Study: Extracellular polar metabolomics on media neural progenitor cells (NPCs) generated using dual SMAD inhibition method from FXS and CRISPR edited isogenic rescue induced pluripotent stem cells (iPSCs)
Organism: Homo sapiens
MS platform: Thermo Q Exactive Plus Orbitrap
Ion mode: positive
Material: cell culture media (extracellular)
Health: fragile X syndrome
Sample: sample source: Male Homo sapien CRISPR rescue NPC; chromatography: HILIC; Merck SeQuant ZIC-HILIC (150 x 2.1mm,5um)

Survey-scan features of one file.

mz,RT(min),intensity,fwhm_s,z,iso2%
133.101,12.27,4.1e4,36,-,-
90.080,12.27,3.2e4,10,-,-
198.079,12.29,4.7e4,14,-,-
270.109,12.29,4.7e4,56,-,-
105.106,12.31,7.0e4,14,-,-
132.113,12.31,3.4e4,12,-,-
313.175,12.34,4.5e4,30,-,-
105.099,12.36,8.9e4,58,-,-
208.133,12.36,4.5e4,27,-,-
267.058,12.36,3.8e4,9,-,-
255.154,12.39,9.1e4,29,-,-
118.082,12.39,8.9e4,53,-,-
179.990,12.39,5.8e4,90,-,-
100.051,12.39,5.6e4,134,-,-
182.081,12.39,4.8e4,20,-,-
123.051,12.39,4.0e4,13,-,-
178.086,12.39,3.3e4,9,-,-
234.133,12.41,1.8e5,19,-,-
215.139,12.41,1.7e5,16,-,-
198.112,12.41,1.3e5,23,-,-
225.052,12.41,7.1e4,30,-,-
239.160,12.41,7.0e4,114,-,-
142.050,12.41,4.7e4,14,-,-
173.092,12.41,4.2e4,20,-,-
365.105,12.43,5.9e4,23,-,-
128.107,12.43,5.0e4,7,-,-
137.107,12.43,5.0e4,7,-,-
215.157,12.43,4.9e4,16,-,-
459.302,12.43,4.1e4,29,-,-
75.094,12.43,4.0e4,13,-,-
213.094,12.43,3.5e4,9,-,-
363.046,12.46,2.1e5,30,-,-
147.106,12.46,1.4e5,12,-,-
250.176,12.46,1.1e5,29,-,-
212.084,12.46,4.5e4,90,-,-
215.102,12.46,4.2e4,30,-,-
324.216,12.46,4.1e4,22,-,-
315.187,12.48,2.4e5,17,-,-
359.163,12.48,1.5e5,16,-,-
183.080,12.48,1.2e5,45,-,-
462.247,12.48,1.1e5,10,-,-
130.081,12.48,1.0e5,10,-,-
147.121,12.48,7.8e4,13,-,-
231.181,12.48,6.7e4,140,-,-
184.144,12.48,4.5e4,27,-,-
521.234,12.48,4.3e4,12,-,-
249.101,12.48,4.2e4,14,-,-
169.094,12.51,4.7e5,17,-,-
358.200,12.51,3.0e5,14,-,-
250.051,12.51,2.8e5,30,-,-
148.110,12.51,1.8e5,16,-,-
112.076,12.51,1.8e5,25,-,-
413.163,12.51,1.6e5,16,-,-
337.169,12.51,1.5e5,20,-,-
293.218,12.51,8.8e4,14,-,-
481.016,12.51,8.5e4,30,-,-
477.270,12.51,8.3e4,13,-,-
231.069,12.51,7.8e4,38,-,-
140.070,12.51,7.5e4,23,-,-
435.145,12.51,6.3e4,16,-,-
383.217,12.51,6.0e4,69,-,-
499.252,12.51,5.4e4,10,-,-
244.096,12.51,4.7e4,12,-,-
85.078,12.51,3.8e4,10,-,-
175.090,12.51,3.7e4,12,-,-
279.101,12.51,3.2e4,10,-,-
312.212,12.53,2.2e5,140,-,-
210.108,12.53,1.8e5,27,-,-
331.165,12.53,1.6e5,19,-,-
82.066,12.53,1.3e5,30,-,-
316.190,12.53,1.3e5,17,-,-
212.105,12.53,6.8e4,43,-,-
272.185,12.53,5.1e4,46,-,-
109.101,12.53,4.2e4,29,-,-
113.060,12.53,3.8e4,10,-,-
226.086,12.55,2.3e5,25,-,-
101.108,12.55,1.6e5,33,-,-
173.128,12.55,1.2e5,27,-,-
358.217,12.55,9.2e4,22,-,-
103.123,12.55,8.6e4,36,-,-
203.223,12.55,6.2e4,104,-,-
285.069,12.55,5.9e4,23,-,-
192.138,12.55,5.7e4,14,-,-
278.247,12.55,5.4e4,13,-,-
246.181,12.55,5.2e4,12,-,-
328.207,12.55,4.9e4,13,-,-
326.228,12.55,4.8e4,95,-,-
345.035,12.55,4.6e4,17,-,-
365.239,12.55,4.3e4,7,-,-
202.155,12.55,4.2e4,20,-,-
128.143,12.55,4.1e4,7,-,-
483.275,12.55,3.9e4,10,-,-
280.186,12.58,4.0e5,30,1,-
298.197,12.58,2.0e5,35,-,-
147.119,12.58,1.5e5,20,-,-
147.108,12.58,1.2e5,7,-,-
267.112,12.58,8.8e4,25,-,-
130.134,12.58,7.6e4,50,-,-
188.139,12.58,6.7e4,75,-,-
221.074,12.58,4.3e4,12,-,-
439.276,12.58,3.7e4,14,-,-
238.176,12.60,1.3e5,32,-,-
353.146,12.60,1.0e5,23,-,-
225.090,12.60,7.2e4,22,-,-
126.103,12.63,3.5e5,13,-,-
225.123,12.63,6.8e4,20,-,-
385.028,12.63,6.5e4,22,-,-
74.099,12.63,6.0e4,17,-,-
217.166,12.63,5.0e4,25,-,-
180.138,12.63,4.6e4,9,-,-
163.123,12.63,4.0e4,6,-,-
96.081,12.65,3.9e5,269,-,-
118.082,12.65,8.9e4,79,-,-
417.376,12.65,6.9e4,149,-,-
211.144,12.65,6.0e4,35,-,-
74.099,12.65,5.4e4,12,-,-
365.207,12.65,5.0e4,13,-,-
105.115,12.65,4.6e4,10,-,-
147.067,12.65,4.4e4,26,-,-
123.051,12.65,4.0e4,14,-,-
124.112,12.65,3.9e4,7,-,-
192.102,12.67,1.6e5,37,-,-
209.074,12.67,1.0e5,30,-,-
225.144,12.67,6.8e4,38,-,-
248.196,12.67,5.9e4,120,-,-
195.134,12.67,5.6e4,35,-,-
172.169,12.67,5.5e4,30,-,-
213.171,12.67,4.6e4,95,-,-
182.081,12.67,4.2e4,22,-,-
257.113,12.67,4.1e4,43,-,-
119.040,12.67,4.0e4,13,-,-
105.106,12.70,8.1e4,10,-,-
71.061,12.70,5.0e4,16,-,-
133.101,12.70,4.2e4,12,-,-
302.168,12.70,3.9e4,13,-,-
206.024,12.72,1.1e5,10,-,-
168.102,12.72,4.1e4,22,-,-
117.139,12.75,5.5e4,12,-,-
237.163,12.75,4.9e4,24,-,-
137.107,12.75,4.9e4,32,-,-
220.925,12.75,4.6e4,14,-,-
178.035,12.75,4.1e4,68,-,-
137.984,12.75,4.1e4,7,-,-
103.087,12.77,6.3e4,154,-,-
172.133,12.77,5.0e4,22,-,-
164.128,12.77,4.4e4,22,-,-
157.028,12.77,3.1e4,9,-,-
118.083,12.79,6.2e4,10,-,-
140.070,12.82,8.5e4,172,-,-
162.102,12.82,5.3e4,20,-,-
209.092,12.82,4.6e4,13,-,-
375.937,12.84,6.9e4,19,-,-
173.092,12.84,5.1e4,17,-,-
164.107,12.84,4.8e4,17,-,-
114.105,12.84,3.5e4,10,-,-
180.102,12.87,6.2e4,183,-,-
180.138,12.87,5.9e4,65,-,-
202.107,12.87,4.9e4,82,-,-
128.143,12.87,4.7e4,10,-,-
96.081,12.89,4.3e5,9,-,-
175.097,12.89,2.1e5,13,-,-
175.143,12.89,2.0e5,12,-,-
175.139,12.89,1.2e5,10,-,-
100.051,12.89,4.6e4,17,-,-
278.248,12.89,4.5e4,13,-,-
213.074,12.91,9.3e4,24,-,-
108.081,12.91,4.9e4,9,-,-
163.144,12.91,4.4e4,29,-,-
105.066,12.91,4.2e4,19,-,-
175.108,12.94,3.1e5,9,-,-
179.154,12.94,2.5e5,10,-,-
292.197,12.94,2.3e5,16,-,-
239.149,12.94,1.5e5,12,-,-
247.176,12.94,1.4e5,14,-,-
177.126,12.94,1.1e5,22,-,-
130.123,12.94,5.0e4,36,-,-
179.081,12.94,4.7e4,35,-,-
240.180,12.94,4.6e4,13,-,-
182.092,12.96,8.2e4,37,-,-
180.074,12.96,8.1e4,24,-,-
509.022,12.96,7.8e4,36,-,-
101.116,12.96,5.1e4,17,-,-
128.107,12.96,4.9e4,56,-,-
276.074,12.96,4.8e4,27,-,-
198.112,12.96,4.1e4,9,-,-
238.114,12.99,2.3e5,29,-,-
157.145,12.99,6.2e4,14,-,-
74.024,12.99,5.9e4,9,-,-
191.186,13.01,2.3e5,92,-,-
292.186,13.01,2.1e5,69,-,-
393.194,13.01,2.0e5,22,-,-
168.138,13.01,6.9e4,30,-,-
313.075,13.01,6.3e4,23,-,-
201.134,13.01,6.1e4,12,-,-
221.139,13.01,5.7e4,13,-,-
304.186,13.01,5.2e4,128,-,-
324.216,13.01,4.7e4,6,-,-
157.108,13.03,4.2e5,27,-,-
131.129,13.03,3.5e5,33,-,-
179.090,13.03,2.4e5,27,-,-
561.288,13.03,7.0e4,13,-,-
254.092,13.06,2.2e5,32,-,-
175.106,13.06,1.9e5,14,-,-
371.199,13.06,1.6e5,13,-,-
253.096,13.06,1.4e5,30,-,-
175.046,13.06,1.3e5,10,-,-
387.177,13.06,1.1e5,19,-,-
565.163,13.06,1.1e5,10,-,-
545.324,13.06,8.1e4,10,-,-
523.342,13.06,7.2e4,13,-,-
583.270,13.06,5.1e4,14,-,-
175.103,13.08,1.9e5,22,-,-
175.140,13.08,1.7e5,9,-,-
111.044,13.08,1.6e5,76,-,-
175.099,13.08,1.4e5,14,-,-
175.136,13.08,1.2e5,22,-,-
148.144,13.08,5.2e4,51,-,-
279.101,13.08,5.1e4,19,-,-
259.075,13.08,5.0e4,27,-,-
220.106,13.08,4.5e4,13,-,-
269.210,13.08,4.1e4,9,-,-
175.193,13.11,1.4e5,26,-,-
208.165,13.11,7.2e4,104,-,-
408.188,13.11,6.0e4,13,-,-
171.153,13.11,5.2e4,9,-,-
116.082,13.11,5.0e4,23,-,-
162.102,13.11,3.7e4,12,-,-
415.176,13.13,7.4e4,24,-,-
122.096,13.13,4.4e4,40,-,-
391.052,13.15,1.7e5,32,-,-
393.181,13.15,7.1e4,20,-,-
75.094,13.15,5.2e4,23,-,-
219.082,13.18,4.2e5,32,-,-
409.159,13.18,8.1e4,22,-,-
87.056,13.18,6.0e4,42,-,-
167.129,13.18,5.4e4,20,-,-
248.196,13.18,4.7e4,55,-,-
176.139,13.18,4.4e4,48,-,-
104.120,13.18,3.9e4,10,-,-
118.090,13.20,6.7e4,9,-,-
83.086,13.20,4.4e4,33,-,-
87.044,13.20,4.1e4,33,-,-
179.081,13.20,4.1e4,9,-,-
126.102,13.23,2.8e5,7,-,-
174.160,13.23,1.3e5,74,-,-
113.084,13.23,4.6e4,14,-,-
95.086,13.23,4.5e4,13,-,-
326.228,13.23,4.1e4,26,-,-
230.140,13.25,7.0e4,92,-,-
221.139,13.25,5.2e4,14,-,-
229.166,13.27,2.8e5,27,-,-
154.108,13.27,2.1e5,14,-,-
237.080,13.27,7.0e4,35,-,-
115.050,13.27,5.2e4,16,-,-
152.082,13.27,4.7e4,10,-,-
137.107,13.30,5.4e4,158,-,-
194.092,13.30,5.1e4,110,-,-
142.050,13.30,4.4e4,46,-,-
126.102,13.32,2.5e5,6,-,-
188.091,13.32,6.3e4,10,-,-
191.081,13.32,5.3e4,13,-,-
177.095,13.32,4.0e4,30,-,-
109.101,13.32,3.4e4,14,-,-
153.113,13.35,5.3e4,27,-,-
117.139,13.35,5.1e4,56,-,-
173.176,13.35,4.0e4,10,-,-
158.117,13.35,3.6e4,6,-,-
178.072,13.35,3.6e4,32,-,-
197.092,13.37,4.6e4,19,-,-
164.070,13.37,4.1e4,29,-,-
180.113,13.37,3.5e4,10,-,-
140.021,13.37,3.3e4,12,-,-
270.109,13.39,4.7e4,25,-,-
171.076,13.39,4.3e4,20,-,-
206.067,13.39,4.3e4,14,-,-
197.128,13.39,4.2e4,12,-,-
210.133,13.39,3.7e4,26,-,-
117.066,13.39,3.6e4,9,-,-
127.050,13.39,3.5e4,39,-,-
253.147,13.39,3.3e4,13,-,-
128.143,13.42,3.6e4,9,-,-
91.055,13.44,9.8e4,17,-,-
133.133,13.44,5.9e4,13,-,-
97.084,13.44,3.8e4,16,-,-
168.102,13.44,3.2e4,27,-,-
154.109,13.47,1.8e5,10,-,-
278.903,13.47,5.3e4,161,-,-
147.068,13.47,4.5e4,88,-,-
208.133,13.47,4.1e4,22,-,-
179.118,13.47,3.5e4,14,-,-
192.113,13.47,3.3e4,38,-,-
178.126,13.47,2.9e4,13,-,-
346.981,13.49,4.6e4,26,-,-
206.140,13.51,8.1e4,35,-,-
130.123,13.51,5.1e4,48,-,-
250.176,13.51,5.0e4,106,-,-
203.006,13.51,4.4e4,68,-,-
143.048,13.51,4.0e4,9,-,-
105.066,13.51,3.4e4,16,-,-
170.117,13.51,3.4e4,29,-,-
142.142,13.51,3.4e4,12,-,-
126.103,13.54,2.6e5,13,-,-
317.934,13.54,4.2e4,9,-,-
202.107,13.56,5.1e4,29,-,-
123.060,13.56,4.3e4,16,-,-
163.075,13.56,3.0e4,9,-,-
142.134,13.59,5.4e4,95,-,-
185.165,13.59,4.8e4,22,-,-
218.936,13.59,4.2e4,12,-,-
122.060,13.59,3.9e4,19,-,-
257.113,13.61,4.2e4,103,-,-
142.948,13.61,3.7e4,26,-,-
112.039,13.61,3.7e4,26,-,-
126.102,13.64,3.1e5,7,-,-
91.054,13.64,9.7e4,9,-,-
297.960,13.64,4.5e4,13,-,-
185.128,13.64,4.5e4,88,-,-
122.086,13.64,4.2e4,13,-,-
186.076,13.64,4.0e4,23,-,-
218.984,13.64,3.8e4,12,-,-
128.082,13.66,6.6e4,77,-,-
201.160,13.66,3.9e4,16,-,-
95.086,13.68,5.0e4,30,-,-
73.077,13.68,4.4e4,17,-,-
316.189,13.68,4.3e4,13,-,-
120.066,13.71,1.0e5,13,-,-
71.069,13.71,5.9e4,88,-,-
171.076,13.71,4.6e4,69,-,-
75.058,13.71,4.3e4,10,-,-
122.086,13.71,3.9e4,13,-,-
200.092,13.76,4.5e4,43,-,-
123.060,13.76,4.3e4,26,-,-
277.061,13.78,6.2e4,67,-,-
229.118,13.78,4.3e4,55,-,-
197.092,13.78,3.9e4,6,-,-
136.950,13.78,3.8e4,17,-,-
370.981,13.78,3.2e4,20,-,-
218.936,13.80,4.3e4,14,-,-
209.092,13.80,4.0e4,17,-,-
128.107,13.80,3.5e4,16,-,-
212.105,13.83,4.2e4,22,-,-
152.107,13.83,3.6e4,25,-,-
126.103,13.85,3.2e5,26,-,-
250.093,13.85,5.3e4,45,-,-
152.082,13.85,4.9e4,84,-,-
198.079,13.85,4.2e4,49,-,-
87.044,13.85,4.1e4,30,-,-
156.042,13.88,9.7e4,29,-,-
118.082,13.88,8.0e4,33,-,-
179.118,13.88,4.7e4,19,-,-
296.045,13.88,4.4e4,12,-,-
193.122,13.88,4.0e4,52,-,-
144.048,13.90,4.3e4,12,-,-
313.175,13.90,4.0e4,148,-,-
191.081,13.92,4.8e4,51,-,-
164.118,13.92,4.5e4,23,-,-
75.058,13.92,4.5e4,7,-,-
147.055,13.92,3.3e4,30,-,-
105.106,13.95,7.2e4,29,-,-
206.025,13.95,7.0e4,51,-,-
173.201,13.95,3.8e4,16,-,-
197.092,13.97,5.0e4,6,-,-
150.091,13.97,4.2e4,81,-,-
122.077,13.97,3.8e4,12,-,-
212.105,13.97,3.7e4,20,-,-
143.048,13.97,3.5e4,12,-,-
326.228,14.00,4.5e4,23,-,-
163.075,14.02,3.8e4,52,-,-
88.080,14.05,6.5e4,36,-,-
91.055,14.07,1.2e5,64,-,-
208.133,14.07,4.3e4,9,-,-
112.039,14.07,3.9e4,38,-,-
179.081,14.07,3.8e4,13,-,-
174.149,14.07,3.6e4,20,-,-
150.055,14.07,2.9e4,7,-,-
365.206,14.09,4.3e4,39,-,-
115.050,14.09,3.8e4,13,-,-
109.101,14.09,3.5e4,29,-,-
87.044,14.09,3.5e4,39,-,-
122.060,14.09,3.4e4,14,-,-
127.050,14.12,3.9e4,13,-,-
206.067,14.12,3.9e4,36,-,-
165.067,14.12,3.7e4,10,-,-
130.134,14.12,3.7e4,45,-,-
175.090,14.12,3.7e4,7,-,-
186.112,14.12,3.5e4,28,-,-
197.008,14.14,5.3e4,164,-,-
278.247,14.14,3.7e4,17,-,-
200.092,14.14,3.6e4,10,-,-
128.143,14.17,5.0e4,123,-,-
122.086,14.17,4.6e4,43,-,-
148.087,14.17,3.9e4,13,-,-
210.133,14.17,3.8e4,33,-,-
170.117,14.17,3.5e4,7,-,-
212.105,14.19,4.1e4,19,-,-
114.105,14.19,3.8e4,29,-,-
145.019,14.19,3.6e4,17,-,-
73.077,14.21,4.7e4,14,-,-
81.070,14.21,4.0e4,17,-,-
201.160,14.21,3.6e4,68,-,-
